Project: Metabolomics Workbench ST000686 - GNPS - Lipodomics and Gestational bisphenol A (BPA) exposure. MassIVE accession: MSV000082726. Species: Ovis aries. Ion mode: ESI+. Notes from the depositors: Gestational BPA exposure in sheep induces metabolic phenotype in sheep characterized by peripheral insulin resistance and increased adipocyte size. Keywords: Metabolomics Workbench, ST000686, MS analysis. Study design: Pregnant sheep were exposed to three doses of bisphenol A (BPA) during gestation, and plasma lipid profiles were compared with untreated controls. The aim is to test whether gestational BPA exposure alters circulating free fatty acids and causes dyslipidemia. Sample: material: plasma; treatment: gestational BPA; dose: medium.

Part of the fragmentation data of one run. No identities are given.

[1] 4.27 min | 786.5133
ABUNDANT, 33-100% | 768.549 786.517
LESS ABUNDANT, 8-33% | 184.072
LOW ABUNDANCE, 0-8% | 59.063 601.513

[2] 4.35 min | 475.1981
ABUNDANT, 33-100% | 475.195
LESS ABUNDANT, 8-33% | 363.068 363.169
LOW ABUNDANCE, 0-8% | 250.954 251.043 307.105 363.201 419.230

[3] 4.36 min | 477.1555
ABUNDANT, 33-100% | 477.153
LOW ABUNDANCE, 0-8% | 270.233 459.381 459.418

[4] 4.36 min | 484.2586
ABUNDANT, 33-100% | 484.255
LOW ABUNDANCE, 0-8% | 88.112 263.111 435.371 467.409

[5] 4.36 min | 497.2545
ABUNDANT, 33-100% | 59.061 497.248
LESS ABUNDANT, 8-33% | 479.379
LOW ABUNDANCE, 0-8% | 109.100 284.179 377.267 480.400

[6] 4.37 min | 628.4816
ABUNDANT, 33-100% | 177.089 628.472
LESS ABUNDANT, 8-33% | 415.229 465.236 487.273 546.345 569.357
LOW ABUNDANCE, 0-8% | 104.107 133.062 184.074 371.100 485.345

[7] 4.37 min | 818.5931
ABUNDANT, 33-100% | 635.462 759.451 818.582
LESS ABUNDANT, 8-33% | 184.072 800.577

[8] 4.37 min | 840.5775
ABUNDANT, 33-100% | 840.569
LESS ABUNDANT, 8-33% | 184.072 822.559
LOW ABUNDANCE, 0-8% | 635.466 657.504 670.434 672.418 712.495 781.494 804.550 804.590

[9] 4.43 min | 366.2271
ABUNDANT, 33-100% | 88.076 88.113
LESS ABUNDANT, 8-33% | 366.225
LOW ABUNDANCE, 0-8% | 70.067

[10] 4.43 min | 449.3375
ABUNDANT, 33-100% | 59.063
LESS ABUNDANT, 8-33% | 123.117 350.337 431.387
LOW ABUNDANCE, 0-8% | 211.025

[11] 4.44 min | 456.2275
ABUNDANT, 33-100% | 138.933 168.943 196.938 214.949 327.074 439.199 456.226
LOW ABUNDANCE, 0-8% | 57.072 71.086 389.339 415.272

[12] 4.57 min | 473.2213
ABUNDANT, 33-100% | 417.158 473.220
LESS ABUNDANT, 8-33% | 147.019 361.094
LOW ABUNDANCE, 0-8% | 147.116 165.030 229.002 305.033 361.192

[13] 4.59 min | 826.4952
ABUNDANT, 33-100% | 808.573
LESS ABUNDANT, 8-33% | 184.072 826.493
LOW ABUNDANCE, 0-8% | 185.076 790.574

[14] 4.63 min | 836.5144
ABUNDANT, 33-100% | 836.519
LESS ABUNDANT, 8-33% | 777.442 818.567
LOW ABUNDANCE, 0-8% | 184.073 653.443 653.477 653.508 777.499 797.561 804.553 818.604

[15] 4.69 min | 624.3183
ABUNDANT, 33-100% | 624.318
LESS ABUNDANT, 8-33% | 512.192 568.255
LOW ABUNDANCE, 0-8% | 223.051 224.054 272.208 279.114 280.116 336.179 337.182 435.158 454.124 455.128 456.130 510.186 511.188 567.251 622.308

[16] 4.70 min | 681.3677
ABUNDANT, 33-100% | 509.185 565.248 621.309
LESS ABUNDANT, 8-33% | 223.052 271.206 279.115 335.178 453.123
LOW ABUNDANCE, 0-8% | 215.143 681.371

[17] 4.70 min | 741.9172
ABUNDANT, 33-100% | 478.329 741.916
LESS ABUNDANT, 8-33% | 184.073 367.194 385.206 479.332 550.326
LOW ABUNDANCE, 0-8% | 185.076 295.197 341.179 368.200 383.189 422.760 431.765 504.344 568.335 613.799

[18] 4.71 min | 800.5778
ABUNDANT, 33-100% | 782.567 800.577
LESS ABUNDANT, 8-33% | 184.073

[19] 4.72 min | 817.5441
ABUNDANT, 33-100% | 184.072
LESS ABUNDANT, 8-33% | 185.076 217.158 219.173 235.167 542.327 634.495 644.290 659.262 670.387 758.469 799.546 806.553
LOW ABUNDANCE, 0-8% | 478.321 614.322 643.284 758.216 814.917

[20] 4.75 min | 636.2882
ABUNDANT, 33-100% | 509.184 565.251 619.295 621.309
LESS ABUNDANT, 8-33% | 335.173 507.188 563.235 621.271 636.286
LOW ABUNDANCE, 0-8% | 184.071 247.135 335.254 337.165 576.316 600.339 618.318

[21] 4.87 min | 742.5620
ABUNDANT, 33-100% | 742.566
LESS ABUNDANT, 8-33% | 184.072
LOW ABUNDANCE, 0-8% | 185.076 367.193 478.328 479.333 558.487 559.489 601.510 682.473 683.481 740.171

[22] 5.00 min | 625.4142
ABUNDANT, 33-100% | 105.071 565.245
LESS ABUNDANT, 8-33% | 335.180 519.331 623.434
LOW ABUNDANCE, 0-8% | 119.047 119.089 223.049 509.181 509.191 513.191 548.142 565.331 607.403

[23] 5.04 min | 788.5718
ABUNDANT, 33-100% | 184.073 770.566 788.571
LOW ABUNDANCE, 0-8% | 729.492

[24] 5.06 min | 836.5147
ABUNDANT, 33-100% | 184.072 777.445 818.568
LESS ABUNDANT, 8-33% | 653.504 777.494
LOW ABUNDANCE, 0-8% | 653.453

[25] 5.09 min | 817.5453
ABUNDANT, 33-100% | 688.392 817.549
LESS ABUNDANT, 8-33% | 219.174 470.230 582.355 632.334 744.454 758.485 800.524
LOW ABUNDANCE, 0-8% | 163.111 179.106 184.072 308.127 364.184 526.290 576.274 611.496 634.487

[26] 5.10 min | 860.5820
ABUNDANT, 33-100% | 860.577
LESS ABUNDANT, 8-33% | 677.510 801.502

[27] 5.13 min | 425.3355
ABUNDANT, 33-100% | 425.338
LOW ABUNDANCE, 0-8% | 69.072 71.085 88.114 95.090 149.128 155.032 177.163 338.057 338.088 343.188 345.176 375.362 383.273 383.345 390.270 393.374 395.209

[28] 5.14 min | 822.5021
ABUNDANT, 33-100% | 804.569 822.502
LESS ABUNDANT, 8-33% | 184.072 639.490 763.483
LOW ABUNDANCE, 0-8% | 386.166 604.335 766.437

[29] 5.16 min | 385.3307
ABUNDANT, 33-100% | 385.336
LESS ABUNDANT, 8-33% | 111.044 129.054 143.069 324.322 353.301 367.330
LOW ABUNDANCE, 0-8% | 83.053 95.097 101.060 115.078 119.088 163.150 184.072 302.973 303.142 324.955 368.363

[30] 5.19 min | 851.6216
ABUNDANT, 33-100% | 833.587
LESS ABUNDANT, 8-33% | 184.073

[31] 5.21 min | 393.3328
ABUNDANT, 33-100% | 184.072 393.332
LESS ABUNDANT, 8-33% | 149.022 150.025 151.027
LOW ABUNDANCE, 0-8% | 57.071 95.086 109.100 125.001 167.036 168.037 169.041 185.075 261.222 280.160 281.163 318.254 365.269

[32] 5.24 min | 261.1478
ABUNDANT, 33-100% | 98.976 99.981 140.001 159.032
LESS ABUNDANT, 8-33% | 140.980 141.004 141.046 160.001 160.035 177.042 201.061 220.092

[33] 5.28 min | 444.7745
ABUNDANT, 33-100% | 365.178 383.189 444.772
LESS ABUNDANT, 8-33% | 86.096 181.024 366.183 367.186 427.347 435.769 436.266
LOW ABUNDANCE, 0-8% | 125.000 139.077 179.069 209.047 296.106 429.085

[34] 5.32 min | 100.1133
ABUNDANT, 33-100% | 55.056 83.087
LESS ABUNDANT, 8-33% | 100.112
LOW ABUNDANCE, 0-8% | 53.042

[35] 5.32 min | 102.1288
ABUNDANT, 33-100% | 60.046 60.083 102.128
LOW ABUNDANCE, 0-8% | 58.068 74.098

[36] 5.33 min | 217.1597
ABUNDANT, 33-100% | 217.157
LESS ABUNDANT, 8-33% | 57.071 161.095
LOW ABUNDANCE, 0-8% | 71.953 98.974 98.985 121.065 128.066 153.071 155.073 156.106 157.014 159.032 159.081 173.079

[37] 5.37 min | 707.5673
ABUNDANT, 33-100% | 707.563
LESS ABUNDANT, 8-33% | 524.499 648.490
LOW ABUNDANCE, 0-8% | 494.485 500.479 518.490

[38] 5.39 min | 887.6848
ABUNDANT, 33-100% | 887.679
LOW ABUNDANCE, 0-8% | 86.098 184.070 198.087 703.529 704.534 723.519 723.543 805.478 811.598 816.606 827.514 828.514 828.571 829.475 864.534 872.572 884.796

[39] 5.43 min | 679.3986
ABUNDANT, 33-100% | 679.397
LESS ABUNDANT, 8-33% | 59.063 184.073
LOW ABUNDANCE, 0-8% | 185.074 621.346 647.559 677.200

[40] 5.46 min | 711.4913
ABUNDANT, 33-100% | 528.472 652.465
LESS ABUNDANT, 8-33% | 184.073
LOW ABUNDANCE, 0-8% | 59.062

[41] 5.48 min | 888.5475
ABUNDANT, 33-100% | 888.547
LESS ABUNDANT, 8-33% | 691.523 815.517 829.472
LOW ABUNDANCE, 0-8% | 705.483 829.531 849.574 874.594 885.701

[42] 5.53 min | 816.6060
ABUNDANT, 33-100% | 798.596 816.598
LESS ABUNDANT, 8-33% | 184.072
LOW ABUNDANCE, 0-8% | 219.173 692.528

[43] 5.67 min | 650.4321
ABUNDANT, 33-100% | 650.429
LESS ABUNDANT, 8-33% | 100.112 615.492
LOW ABUNDANCE, 0-8% | 55.062 383.139 439.208 495.259 551.325 633.319 648.338 648.374

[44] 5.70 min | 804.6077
ABUNDANT, 33-100% | 184.072 219.173 220.176 221.179 786.596 787.531
LOW ABUNDANCE, 0-8% | 222.181 731.469 745.473

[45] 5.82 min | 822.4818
ABUNDANT, 33-100% | 822.481
LOW ABUNDANCE, 0-8% | 184.072 604.335 639.494 639.516 726.551 737.556 763.489 763.519 764.555 766.441 804.560 804.590

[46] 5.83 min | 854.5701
ABUNDANT, 33-100% | 184.073 836.612 854.571

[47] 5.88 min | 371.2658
ABUNDANT, 33-100% | 162.945 371.265
LESS ABUNDANT, 8-33% | 129.055 264.267 362.260 362.758
LOW ABUNDANCE, 0-8% | 57.072 101.059 118.920 136.930 180.955 184.073 239.140 240.032 241.180 259.193 265.272 354.372

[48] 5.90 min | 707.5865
ABUNDANT, 33-100% | 184.072 707.585
LESS ABUNDANT, 8-33% | 185.077 186.077
LOW ABUNDANCE, 0-8% | 124.999 187.081

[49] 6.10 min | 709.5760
ABUNDANT, 33-100% | 709.580
LESS ABUNDANT, 8-33% | 526.515 650.508
LOW ABUNDANCE, 0-8% | 184.071 496.503 502.496 520.506

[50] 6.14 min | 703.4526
ABUNDANT, 33-100% | 184.073
LESS ABUNDANT, 8-33% | 703.451

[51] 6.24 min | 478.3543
ABUNDANT, 33-100% | 88.077 88.115 478.350
LESS ABUNDANT, 8-33% | 70.069 418.320 418.366
LOW ABUNDANCE, 0-8% | 391.281

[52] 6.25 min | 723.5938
ABUNDANT, 33-100% | 723.595
LESS ABUNDANT, 8-33% | 540.531 664.524
LOW ABUNDANCE, 0-8% | 184.073 265.122 516.517 534.524 721.261

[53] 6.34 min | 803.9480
ABUNDANT, 33-100% | 621.484 745.475
LESS ABUNDANT, 8-33% | 599.501
LOW ABUNDANCE, 0-8% | 146.982

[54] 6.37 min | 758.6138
ABUNDANT, 33-100% | 184.073
LESS ABUNDANT, 8-33% | 125.000 184.957 756.127
LOW ABUNDANCE, 0-8% | 496.338

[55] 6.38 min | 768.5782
ABUNDANT, 33-100% | 579.533 768.585
LESS ABUNDANT, 8-33% | 184.073
LOW ABUNDANCE, 0-8% | 751.545

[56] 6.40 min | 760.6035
ABUNDANT, 33-100% | 184.073 185.076
LESS ABUNDANT, 8-33% | 186.077 758.122
LOW ABUNDANCE, 0-8% | 125.000

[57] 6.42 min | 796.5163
ABUNDANT, 33-100% | 796.522
LESS ABUNDANT, 8-33% | 184.073 580.536 737.448
LOW ABUNDANCE, 0-8% | 162.954 198.088 579.531 779.561

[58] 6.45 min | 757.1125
ABUNDANT, 33-100% | 184.073
LESS ABUNDANT, 8-33% | 185.076
LOW ABUNDANCE, 0-8% | 502.331

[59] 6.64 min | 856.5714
ABUNDANT, 33-100% | 856.577
LESS ABUNDANT, 8-33% | 673.512 797.504
LOW ABUNDANCE, 0-8% | 146.980 651.533 796.513 853.804

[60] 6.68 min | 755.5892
ABUNDANT, 33-100% | 755.591
LESS ABUNDANT, 8-33% | 572.527 696.519
LOW ABUNDANCE, 0-8% | 184.072 570.521 571.524 614.521 695.517
